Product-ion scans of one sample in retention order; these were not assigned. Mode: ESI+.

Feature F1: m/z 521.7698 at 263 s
103.0531;7,120.0836;100,120.1181;9,129.1055;13,157.1066;13,197.1313;8,214.0881;8,219.0916;9,225.1683;9,233.1661;11,245.1296;13,249.1213;30,258.1571;7,263.1371;10,267.1348;28,268.1344;9,270.1967;11,290.1143;9,353.0208;7,360.1528;7,361.1590;8,370.8100;7,398.1803;8,399.1518;7,414.1143;10,417.2605;25,424.4738;7,471.8921;8,476.7484;7,479.2164;9,480.4791;8,500.5233;8,507.2102;8,507.4992;7,512.7583;30,513.2659;10

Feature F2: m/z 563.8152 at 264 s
110.0715;33,132.1043;36,141.0721;41,143.1185;37,155.1160;35,159.0901;40,173.1304;73,217.1328;36,225.1240;57,229.1514;38,293.1584;37,302.1724;69,303.1646;44,312.1518;100,313.1589;36,349.7010;36,351.6915;48,375.9971;44,379.2319;73,397.2386;49,399.2441;47,401.2365;44,407.2201;78,408.2426;65,425.2396;51,426.2549;33,433.7726;35,449.2397;59,471.2690;35,478.2479;35,484.2211;34,485.7304;35,530.7862;37,539.7899;36,541.2905;33,562.2893;45

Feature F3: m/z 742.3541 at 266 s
141.1048;23,187.0887;24,229.1495;48,264.1384;27,330.1706;22,348.1684;25,400.2488;25,414.2057;22,426.2333;26,464.2044;28,508.7893;30,522.3000;25,534.1896;22,576.7427;25,584.1155;27,588.2878;26,599.2837;35,605.5642;23,611.6357;26,616.4425;31,619.3790;24,619.5690;25,651.2700;23,661.8534;22,704.6636;23,708.9042;27,714.3944;26,722.5341;32,722.9326;34,727.8215;27,739.3931;23,740.2759;36,740.3286;45,742.3505;100

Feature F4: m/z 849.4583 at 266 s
175.0797;11,214.1227;8,230.1578;8,319.1365;8,356.2119;8,411.2036;8,457.2056;8,476.2510;8,536.3214;8,545.7355;9,552.2781;8,552.3399;15,574.2934;28,575.2929;19,576.2985;10,626.3979;7,650.3854;7,671.2313;7,671.3020;14,671.8678;9,677.3341;8,688.7680;9,729.0037;8,743.8279;8,746.5132;8,751.8096;8,784.3608;7,791.4333;10,804.2778;13,808.0008;12,813.4353;9,846.4196;9,846.5943;10,846.9092;8,847.4468;12,849.4576;100

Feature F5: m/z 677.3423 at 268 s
120.0815;40,121.0874;9,136.0741;16,174.0875;33,184.0711;11,188.1478;9,202.0819;96,207.1152;23,219.1458;15,244.0929;16,288.2003;27,316.1710;10,331.1370;41,332.1298;11,343.1554;11,349.1500;100,350.1485;20,380.1436;11,417.2398;37,448.2193;35,449.2188;12,486.2096;10,547.2401;8,564.3130;57,565.3239;15,576.8127;8,577.2985;11,612.3058;13,627.3226;9,630.7812;10,647.8368;12,668.3458;19,668.8336;17,669.3287;14,674.3133;9,677.3430;73

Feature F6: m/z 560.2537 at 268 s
105.0582;5,110.0760;4,120.0862;5,130.0672;11,132.0826;30,144.0797;13,159.0929;100,159.1352;8,160.0956;16,167.0825;20,179.1014;4,187.0866;31,205.1228;5,215.1347;5,227.1565;5,229.1581;4,233.1260;5,243.0776;7,274.1578;4,301.1498;40,302.1559;10,317.1666;4,318.1803;8,342.1888;4,346.1220;4,368.9603;4,374.1386;4,382.9967;5,401.1616;5,414.1912;5,429.1565;6,430.1666;5,430.7079;4,439.7133;4,517.2228;5,543.3068;4

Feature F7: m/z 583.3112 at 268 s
84.0840;54,110.0726;51,129.1049;100,185.1512;69,187.1751;58,229.1194;83,229.1517;88,233.1615;98,257.1353;52,259.1016;59,266.0488;66,285.1923;52,286.1458;63,302.0331;63,302.1124;87,314.1239;54,381.6504;63,390.7444;54,399.2487;58,411.4769;65,447.5187;50,449.2251;59,450.9032;59,451.1348;75,469.1520;73,495.4862;56,508.5386;72,513.7550;59,524.9229;66,533.6296;50,540.5397;58,554.5942;56,562.7364;54,567.0488;63,581.6182;58,581.7118;52

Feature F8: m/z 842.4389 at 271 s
225.1039;10,229.1548;9,229.1786;9,265.1562;8,276.1341;28,279.1754;27,389.2101;12,395.1830;10,477.2291;26,487.8961;8,501.2607;7,502.9046;8,536.2949;10,537.2076;8,576.3033;12,582.3538;8,595.2925;9,615.3093;8,623.2429;9,638.5572;8,670.0637;8,680.3392;8,680.7637;9,704.8829;13,723.3679;9,752.6004;7,755.4013;8,759.9050;11,760.4000;16,797.9026;8,823.3554;8,830.4117;8,835.4998;9,839.9709;9,840.4538;22,842.4357;100

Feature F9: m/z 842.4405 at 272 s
120.0829;12,187.1444;7,229.1509;21,244.1226;7,276.1175;7,278.1570;7,279.1616;12,321.1537;7,486.2942;10,494.2627;11,568.8083;8,615.3115;9,633.8231;8,639.1371;9,674.2393;8,686.8758;7,689.8438;8,703.3560;11,703.8770;13,723.0164;7,724.4370;10,734.3364;7,752.4088;7,753.4412;8,753.6968;8,754.5795;8,759.8975;15,760.4161;12,774.2579;8,783.9304;9,791.0001;9,798.2695;8,830.9208;10,840.4533;7,840.7524;7,842.4315;100

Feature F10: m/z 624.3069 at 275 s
86.1010;4,185.1647;19,187.1440;10,213.1632;8,215.1455;5,247.1109;42,248.1146;11,328.1868;4,539.9992;3,574.7697;3,579.0682;5,622.0302;100

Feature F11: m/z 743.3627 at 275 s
104.0575;14,120.0950;6,202.0798;9,229.1550;11,246.0904;20,247.0907;10,248.0910;8,288.1957;10,305.1295;6,307.1313;6,315.1094;11,316.1139;6,333.1237;18,348.1214;7,397.2885;7,417.2437;14,452.1933;11,462.1682;11,463.1525;8,480.1866;14,564.3091;24,565.3117;10,579.2604;7,580.2559;6,586.8339;7,612.4488;6,638.3334;6,659.4120;7,710.3948;7,732.0896;7,734.3647;19,734.8539;12,738.5568;6,739.6447;6,740.9483;9,743.3619;100

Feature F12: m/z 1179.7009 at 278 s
132.9875;4,215.1181;5,298.1667;7,341.2253;4,440.2004;4,441.2758;5,442.2707;17,443.2654;5,477.7724;7,486.2235;4,555.3463;7,623.3596;6,720.4312;17,721.4270;6,737.4493;5,738.4387;18,739.4333;47,740.4401;29,741.4360;5,835.5068;4,838.5231;5,1036.0276;5,1041.1682;4,1042.1088;5,1056.0524;4,1060.4512;7,1063.6764;4,1064.7035;5,1088.2249;5,1143.0820;7,1165.7535;6,1170.4983;5,1171.3993;6,1176.9951;4,1177.9932;7,1179.7002;100

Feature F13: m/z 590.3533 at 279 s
86.1005;23,120.0854;6,140.0902;6,159.0953;6,167.0820;6,185.0903;13,185.1663;11,189.0891;6,200.1378;15,201.1255;17,212.1046;22,228.1316;26,229.1170;72,230.1316;15,231.1791;7,266.1539;7,298.1808;8,313.2232;7,314.2009;9,325.1833;29,341.2181;24,342.2023;100,343.2040;18,345.2055;7,418.7445;6,424.2494;7,425.2320;9,440.2864;13,441.2735;22,442.2617;58,453.1936;6,481.2751;8,491.2573;13,493.2318;7,509.2748;24,552.5623;7

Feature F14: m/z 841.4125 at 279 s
126.0564;10,187.0866;15,202.0827;13,215.1468;9,229.1610;16,263.1361;11,331.1398;11,347.1510;10,349.1614;19,367.4327;11,420.3036;13,448.2166;18,460.2619;11,509.3153;9,562.2564;13,619.3633;10,668.3458;12,681.4047;12,695.3490;12,703.8652;15,704.8497;14,726.6443;13,741.3661;11,745.3757;12,783.6497;10,789.0477;11,790.3790;15,797.3894;22,797.8893;11,805.7917;10,811.6148;14,826.4603;11,833.4435;10,833.8738;10,839.5016;10,841.4055;100

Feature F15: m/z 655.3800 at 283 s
86.1023;15,120.0839;13,159.0881;13,173.1343;11,185.1654;10,200.1463;14,212.1019;56,228.1755;13,229.0633;13,229.1560;14,246.0891;30,267.1131;12,325.1830;29,337.1165;14,341.2161;27,359.1734;80,360.1752;25,425.2386;13,427.2339;13,430.2430;13,440.2893;24,442.2642;100,443.2652;19,444.2740;18,458.2448;23,472.2543;74,509.2715;16,510.2666;13,543.3286;13,554.2953;11,555.3366;21,571.3298;39,572.3417;18,594.3799;19,622.3496;16,623.3539;12

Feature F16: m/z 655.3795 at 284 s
212.1036;30,228.1342;16,246.0904;45,280.1631;9,297.1963;22,298.1775;15,300.1250;11,314.1522;9,325.1862;40,326.1862;9,331.1742;9,337.1114;9,341.2225;10,359.1728;87,360.1767;13,361.1716;13,425.2438;23,440.2865;25,442.2643;95,444.2630;15,455.2232;9,458.2519;20,472.2567;57,473.2581;15,493.2572;9,509.2652;14,526.3051;9,543.3222;9,554.2943;25,571.3238;100,572.3275;13,595.3698;9,622.3579;29,623.3628;9,640.9843;9,650.3564;9

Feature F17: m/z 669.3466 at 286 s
86.1007;18,120.0823;27,120.1174;11,129.1060;27,156.0790;49,168.0715;11,187.1416;12,196.0878;13,231.1029;13,233.1310;100,261.1263;56,262.1151;11,296.8704;11,319.1383;37,326.1748;13,345.1877;11,376.1885;15,390.1921;11,418.1972;21,439.3185;11,470.0161;11,533.2363;18,538.8210;12,539.2758;21,580.8182;15,609.8007;13,614.8295;14,638.4874;12,646.3145;30,647.6711;17,648.6830;15,657.8625;16,663.3528;14,663.6557;22,664.0103;14,669.3452;44

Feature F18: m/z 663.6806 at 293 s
129.1070;21,137.0881;16,156.0778;68,159.0926;17,172.1184;19,207.1120;17,215.1315;17,217.1346;62,218.1373;20,235.1956;16,240.1320;29,245.1373;47,247.2287;16,297.1509;16,301.1250;20,319.1405;39,355.1684;16,373.1973;18,418.2021;20,514.2880;24,515.2912;17,533.2444;21,534.2366;19,549.2370;22,587.2921;18,629.1367;20,640.9291;16,646.3074;26,646.6418;16,647.3176;21,657.6795;42,658.0029;27,663.6802;100

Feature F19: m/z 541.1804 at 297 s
106.0653;48,120.0862;22,128.0695;17,160.0459;100,161.0432;18,173.1475;16,187.0551;18,196.0720;22,201.0403;20,208.1102;16,213.0697;29,219.0984;17,223.1038;22,250.0957;22,259.0740;45,276.1281;22,287.0850;25,291.1021;20,322.1280;29,324.1319;19,333.0922;94,333.1540;30,334.0952;21,376.9689;18,379.1626;28,382.1543;28,383.1505;24,385.1312;16,390.1040;21,394.2489;18,410.7202;20,438.1823;18,447.0316;18,449.1897;28,524.7076;23,538.0202;18

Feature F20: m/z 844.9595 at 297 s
229.1233;25,229.1545;16,230.1572;10,233.1134;16,245.2067;9,346.1946;52,347.1958;11,348.1987;10,475.2109;9,501.2286;12,606.8148;8,615.8247;18,624.5031;9,658.3655;12,663.8602;9,672.3618;19,672.8607;11,673.3791;14,673.8580;11,718.7971;9,720.9092;11,728.9043;28,729.4015;35,729.9041;16,770.1164;9,777.9099;10,786.4144;24,786.9278;16,787.4235;14,792.8310;10,806.4547;10,836.4596;16,836.9396;9,837.6929;10,843.3839;26,844.9514;100

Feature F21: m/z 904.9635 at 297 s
227.0764;10,235.1028;10,245.1952;9,329.1826;15,350.1636;10,381.1716;27,383.1853;19,414.2268;9,476.2365;12,494.2600;11,495.2593;16,550.1498;10,601.8088;14,602.3006;9,639.2508;13,648.9430;10,749.6387;17,773.3123;10,800.1268;14,822.4218;14,828.0966;10,833.5839;11,834.4172;11,838.4279;15,857.4052;12,862.1215;11,865.0118;16,870.8251;13,879.7079;10,884.8888;12,889.7911;12,895.9548;12,896.4557;10,896.9585;11,901.7277;11,904.9601;100

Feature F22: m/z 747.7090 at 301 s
104.0540;10,201.0714;14,202.0778;12,218.0987;17,246.0942;60,247.0930;12,315.1076;17,333.1211;22,345.1467;7,385.2715;8,434.1964;9,435.1716;10,437.1830;7,448.2161;8,452.2007;13,517.3036;8,522.3117;13,579.2544;15,586.8239;8,605.5444;12,660.3508;10,660.8446;8,660.8876;9,662.6634;7,667.1264;10,700.0602;9,703.3695;16,704.3635;17,716.9232;8,722.7749;9,741.6946;24,742.0360;13,742.3560;13,742.7001;13,743.0434;10,747.7058;100

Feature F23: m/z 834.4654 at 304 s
229.1562;29,234.1261;16,262.1193;17,287.1353;8,304.1323;9,322.1392;44,386.2479;9,390.1720;16,406.1739;16,416.1797;8,450.2370;64,451.2415;21,452.2343;14,502.1807;9,519.2131;11,563.3128;16,564.3165;22,662.3979;29,663.3811;13,666.2925;11,667.2724;9,687.5587;9,703.4048;24,703.9414;9,711.4888;8,729.3054;10,746.9301;8,775.4424;20,776.4510;8,777.5068;8,779.3615;29,780.3734;15,824.8076;11,831.9041;8,831.9622;14,834.4646;100

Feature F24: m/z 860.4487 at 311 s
87.1011;10,216.0980;31,258.1086;12,267.1364;54,268.1363;12,329.1824;12,363.1689;24,364.1475;13,381.1779;100,382.1774;18,476.2463;29,494.2624;79,495.2708;13,557.2819;14,604.8128;14,605.3173;17,607.3514;12,613.8177;25,670.3599;23,670.8610;23,670.9069;10,671.3745;13,708.4005;13,709.3844;11,727.3723;14,777.9086;54,778.4073;62,778.9111;33,837.4253;17,843.4481;11,851.4409;40,851.9345;56,852.4396;50,852.9465;23,853.4529;11,860.4476;29

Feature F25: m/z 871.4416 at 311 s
86.1024;10,187.1462;13,216.0996;16,239.0966;7,267.1364;11,332.1818;7,381.1720;10,387.1715;8,494.2654;28,495.2535;8,512.7986;7,623.8220;10,659.3182;7,670.3569;8,704.8774;7,727.8867;9,758.7798;9,768.0004;7,777.9182;31,778.4049;20,814.3909;9,825.4526;7,840.4819;9,849.4225;7,851.4579;26,851.9484;31,852.4409;9,859.6473;7,860.4446;20,860.9604;26,864.7654;8,864.9130;7,868.0311;10,869.0410;7,869.8742;10,871.4398;100

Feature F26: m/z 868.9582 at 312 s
181.0873;30,249.1734;28,258.1107;42,267.1428;33,270.1532;35,315.1558;44,364.1501;32,381.1784;100,472.1137;31,476.2549;39,479.4807;28,494.2579;37,543.1066;30,554.2990;28,587.9505;34,592.3448;36,605.5482;31,655.1179;29,658.9988;29,690.4916;28,708.4040;32,727.3765;46,735.6838;35,763.7778;28,768.9565;28,777.9045;54,778.3987;54,778.9045;29,792.0585;42,804.7465;40,851.4354;95,860.4354;38,860.9408;65,861.4398;57,861.9717;44,866.9454;31

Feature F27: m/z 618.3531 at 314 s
86.0992;18,115.0877;10,132.1037;33,155.0839;10,185.1662;21,199.1808;14,213.1199;11,213.1586;23,231.1699;100,232.1782;12,234.1230;21,272.1351;11,294.1469;11,340.2312;10,390.1913;26,405.1888;18,406.1837;13,433.2190;10,438.9220;14,446.7240;23,447.2170;12,456.9011;13,486.2404;11,502.1854;10,503.2742;32,503.7728;23,504.2874;11,507.2340;14,519.2240;22,520.2222;15,548.0227;10,552.8008;25,553.3179;16,568.2997;11,586.3862;11,614.3214;15

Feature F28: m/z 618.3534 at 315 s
86.1006;27,132.1064;56,183.0686;26,185.1639;100,205.1069;26,207.1157;30,213.1577;61,231.1766;89,232.1702;35,285.1628;32,339.1614;35,373.1536;34,380.8961;28,390.1756;44,390.2127;34,399.1933;33,404.1980;31,405.1782;36,408.2159;27,411.2332;26,444.2194;26,446.7480;29,447.2315;42,474.3866;32,475.3088;28,476.9055;25,503.2809;69,503.7882;25,504.2881;27,514.7857;28,519.2255;47,541.8279;26,542.3814;27,557.8389;31,587.8099;32,615.5344;27

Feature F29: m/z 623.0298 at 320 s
120.0796;21,141.0988;17,188.1041;23,211.1465;18,215.1484;19,231.0977;17,237.0876;27,240.1421;20,245.1156;19,251.0351;18,258.1673;24,371.1214;20,395.1668;18,404.0043;20,407.0461;18,414.9823;19,415.1612;27,455.9848;18,456.7530;17,475.9979;48,477.9821;17,491.3341;20,510.1450;27,517.7360;17,526.0378;18,527.7357;18,531.3397;26,540.0055;93,540.1400;17,543.1335;17,546.8901;21,550.6107;18,558.0165;26,565.7637;19,570.2361;17,623.0336;100

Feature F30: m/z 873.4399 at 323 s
127.0870;6,143.1190;10,175.0899;16,203.0873;15,203.1482;5,217.2784;4,246.0954;3,260.1046;19,345.1932;25,373.1879;24,374.1932;3,375.1939;6,476.2459;4,504.2255;13,505.2337;5,506.2374;4,517.3058;3,602.2626;3,636.8129;3,660.8472;4,703.3748;5,774.4116;3,775.4221;4,804.0706;4,804.3982;5,838.2629;3,839.4980;3,842.7518;5,866.0918;7,866.4478;3,870.2922;3,870.7922;4,871.1420;3,871.4332;73,871.7686;100,873.4386;6

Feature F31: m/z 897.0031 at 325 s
127.0514;10,161.0935;21,173.1280;9,215.1439;12,519.2446;11,529.3077;10,566.4467;10,576.3116;25,597.2591;10,622.3006;9,633.5872;9,662.6776;14,666.2849;10,667.2922;14,689.3971;41,690.3862;17,705.9814;16,766.4547;10,767.4223;23,767.9392;9,779.3718;16,788.4710;17,789.4543;20,802.9928;10,816.9535;22,817.4671;31,817.9598;13,818.4489;14,852.4768;17,853.4904;26,876.4336;9,883.5606;10,888.4822;9,892.4481;23,893.7983;13,896.9995;100

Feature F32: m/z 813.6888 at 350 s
110.0730;7,129.1010;8,143.0918;7,158.9204;7,163.0600;7,163.1437;8,174.0721;9,183.1470;6,184.0753;100,185.0766;10,208.0001;63,235.1067;6,237.1315;7,244.0879;7,293.1052;8,323.1428;6,339.2859;9,357.1597;9,374.1982;7,391.0776;7,403.1366;9,443.1464;7,447.7041;7,497.1917;8,515.2703;7,623.8965;6,627.5317;37,628.5378;21,629.5436;9,643.8719;7,648.4057;7,691.9150;7,713.8860;8,777.4875;6,811.5062;9,811.6012;7

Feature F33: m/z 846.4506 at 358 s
119.0858;13,135.0785;9,147.0624;4,167.1191;5,173.1253;4,184.0728;5,215.1007;5,215.1323;5,243.1522;4,274.9083;5,281.1376;21,282.1385;5,299.2513;5,300.2682;5,301.1919;4,315.1205;4,362.6509;4,415.2076;39,415.2468;9,416.2069;11,430.2091;4,434.2362;4,437.1936;100,437.2515;7,438.1925;6,446.4888;4,484.2439;5,537.2501;5,584.8005;4,594.1004;4,730.4248;5,732.7396;4,742.1812;4,781.3909;4,843.6220;5,844.2004;4

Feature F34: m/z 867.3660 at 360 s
165.0247;3,263.1946;3,391.2333;5,437.1899;11,449.2539;4,453.1658;100,454.1641;23,454.2206;5,455.1660;10,603.5336;4,604.5425;3,605.5490;6,854.5782;3

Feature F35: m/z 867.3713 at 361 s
118.0881;4,187.1415;7,199.1051;3,242.1543;4,265.1573;3,270.1878;3,284.1269;4,294.1639;3,308.1949;4,311.1438;4,375.1758;6,400.1492;3,407.2390;3,437.1938;13,449.7451;4,453.1646;100,453.2373;3,453.2612;4,454.1656;18,455.1825;6,455.2335;3,477.2388;4,493.2399;4,496.2917;4,588.3712;3,604.5380;3,605.5424;10,608.2090;3,627.3132;3,741.3473;3,758.3666;4,787.1047;5,794.1462;3,863.9253;5

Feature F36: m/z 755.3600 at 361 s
120.0859;5,143.0970;5,157.0466;6,157.0852;5,184.0726;10,201.1016;6,219.1152;5,337.2784;11,338.2354;6,341.1571;5,343.1700;7,361.2873;5,363.2921;6,426.7633;5,437.1888;100,438.1939;23,440.2016;8,450.1890;5,453.1598;6,462.2379;5,483.2180;5,541.6381;5,604.8468;5,607.0366;5,609.0234;6,612.5582;8,613.5321;5,614.5552;6,661.8583;5,715.7695;5,717.1049;6,724.2204;8,728.3709;5,736.6500;7,736.7569;5,753.3335;9

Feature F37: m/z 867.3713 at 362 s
130.0903;5,187.1420;6,215.1391;5,297.2458;3,343.1951;11,437.1854;7,446.2532;3,453.1667;100,454.1694;29,455.1660;11,556.5383;3,561.7991;3,571.3253;3,603.5458;5,604.5363;3,605.5493;6,606.5596;5,608.2999;3,623.3502;3,722.4085;3,723.8837;3,754.4324;3,792.4325;4,793.4332;5,796.0818;3,831.6812;4

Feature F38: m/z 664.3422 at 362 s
136.0760;7,187.0718;7,211.9852;9,235.1095;7,277.1522;8,284.1231;7,293.1355;6,344.2004;7,431.2705;7,437.1939;100,438.1883;10,453.1678;9,462.7479;10,468.6857;8,482.2661;8,483.3803;9,484.9814;8,487.1356;9,491.2537;9,507.2145;7,525.7103;8,528.2887;7,532.2864;9,548.2811;7,577.4589;7,579.7858;7,584.5455;11,602.0303;7,606.3126;7,607.0471;8,610.8060;8,613.6975;11,617.1714;7,620.2773;7,643.9500;10

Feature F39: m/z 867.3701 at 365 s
187.1458;4,437.1908;13,453.1654;100,454.1692;27,455.1659;14,456.1584;3,603.5401;3,604.5431;4,605.5486;5,606.5474;4

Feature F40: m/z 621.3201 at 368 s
136.0772;100,155.0858;36,159.0935;39,163.0744;38,216.0939;30,227.1705;30,231.1048;37,240.1872;33,241.1785;67,243.1336;49,249.1556;60,265.1074;29,277.1608;27,282.0597;28,283.0227;37,284.0255;44,337.0983;27,361.1739;34,363.9529;30,367.3086;27,374.8504;33,381.1644;31,423.2034;32,427.1985;32,458.8203;27,467.3386;30,478.2358;41,491.7458;28,502.2442;33,519.3444;40,536.2626;60,545.2169;45,546.7801;29,550.2579;44,562.2461;30,619.2849;61

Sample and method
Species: Homo sapiens
Mass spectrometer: maXis
This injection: method: Bruker maXis Impact II, C18 reversed-phase LC-MS/MS; material: sputum; clinical group: cystic fibrosis; extract: ethyl acetate and methanol
Project: Longitudinal CF Sputum Samples
Accession: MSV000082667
